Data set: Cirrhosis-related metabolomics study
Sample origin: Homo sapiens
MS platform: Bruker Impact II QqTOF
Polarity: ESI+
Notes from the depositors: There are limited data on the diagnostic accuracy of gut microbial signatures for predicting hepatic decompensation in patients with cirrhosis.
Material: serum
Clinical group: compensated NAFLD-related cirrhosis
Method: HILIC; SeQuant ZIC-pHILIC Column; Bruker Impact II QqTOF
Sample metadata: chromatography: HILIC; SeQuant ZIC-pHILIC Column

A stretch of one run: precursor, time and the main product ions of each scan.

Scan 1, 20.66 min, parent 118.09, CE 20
peakList:
  118.09: 100

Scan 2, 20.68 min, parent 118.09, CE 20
peakList:
  118.09: 100

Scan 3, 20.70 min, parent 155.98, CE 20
peakList:
  98.98: 100

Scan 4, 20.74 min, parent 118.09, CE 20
peakList:
  118.09: 100

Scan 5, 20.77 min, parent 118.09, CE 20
peakList:
  118.09: 100

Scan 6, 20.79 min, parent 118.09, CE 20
peakList:
  118.09: 100

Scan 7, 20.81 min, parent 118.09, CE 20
peakList:
  118.09: 100

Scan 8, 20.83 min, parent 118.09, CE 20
peakList:
  118.09: 100

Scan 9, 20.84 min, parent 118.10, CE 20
peakList:
  72.08: 46
  118.09: 100

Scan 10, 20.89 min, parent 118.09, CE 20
peakList:
  118.09: 100

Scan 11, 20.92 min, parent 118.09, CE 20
peakList:
  118.09: 100

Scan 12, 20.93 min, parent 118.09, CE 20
peakList:
  118.09: 100

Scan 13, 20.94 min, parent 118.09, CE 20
peakList:
  118.09: 100

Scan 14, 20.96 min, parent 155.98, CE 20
peakList:
  98.98: 100

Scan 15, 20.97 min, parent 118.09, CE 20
peakList:
  72.08: 49
  118.09: 100

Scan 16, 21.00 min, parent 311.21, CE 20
peakList:
  311.21: 100

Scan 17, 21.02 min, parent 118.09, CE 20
peakList:
  118.09: 100

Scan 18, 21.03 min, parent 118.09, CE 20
peakList:
  118.09: 100

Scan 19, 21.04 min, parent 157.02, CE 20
peakList:
  98.98: 100

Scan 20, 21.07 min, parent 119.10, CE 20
peakList:
  118.09: 100

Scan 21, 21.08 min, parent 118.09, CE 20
peakList:
  118.09: 100

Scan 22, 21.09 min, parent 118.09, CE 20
peakList:
  118.09: 100

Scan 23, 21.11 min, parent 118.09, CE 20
peakList:
  118.09: 100

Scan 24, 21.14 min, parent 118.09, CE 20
peakList:
  118.09: 100

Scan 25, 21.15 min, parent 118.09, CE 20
peakList:
  118.09: 100

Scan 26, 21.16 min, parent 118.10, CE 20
peakList:
  118.09: 100

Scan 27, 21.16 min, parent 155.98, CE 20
peakList:
  98.98: 100

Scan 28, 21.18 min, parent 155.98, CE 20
peakList:
  98.98: 100

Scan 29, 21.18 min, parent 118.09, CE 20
peakList:
  118.09: 100

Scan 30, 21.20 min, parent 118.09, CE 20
peakList:
  118.09: 100

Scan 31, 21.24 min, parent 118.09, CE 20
peakList:
  118.09: 100

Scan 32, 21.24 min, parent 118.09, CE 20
peakList:
  118.09: 100

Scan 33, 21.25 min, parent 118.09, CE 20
peakList:
  72.08: 37
  118.09: 100

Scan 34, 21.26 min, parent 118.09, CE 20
peakList:
  118.09: 100

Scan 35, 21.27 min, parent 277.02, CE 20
peakList:
  98.98: 100
  116.99: 31

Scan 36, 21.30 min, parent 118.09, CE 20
peakList:
  118.09: 100

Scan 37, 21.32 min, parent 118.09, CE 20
peakList:
  118.09: 100

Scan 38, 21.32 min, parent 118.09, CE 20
peakList:
  118.09: 100

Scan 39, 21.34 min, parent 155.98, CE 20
peakList:
  98.98: 100

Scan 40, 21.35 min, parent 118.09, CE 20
peakList:
  118.09: 100
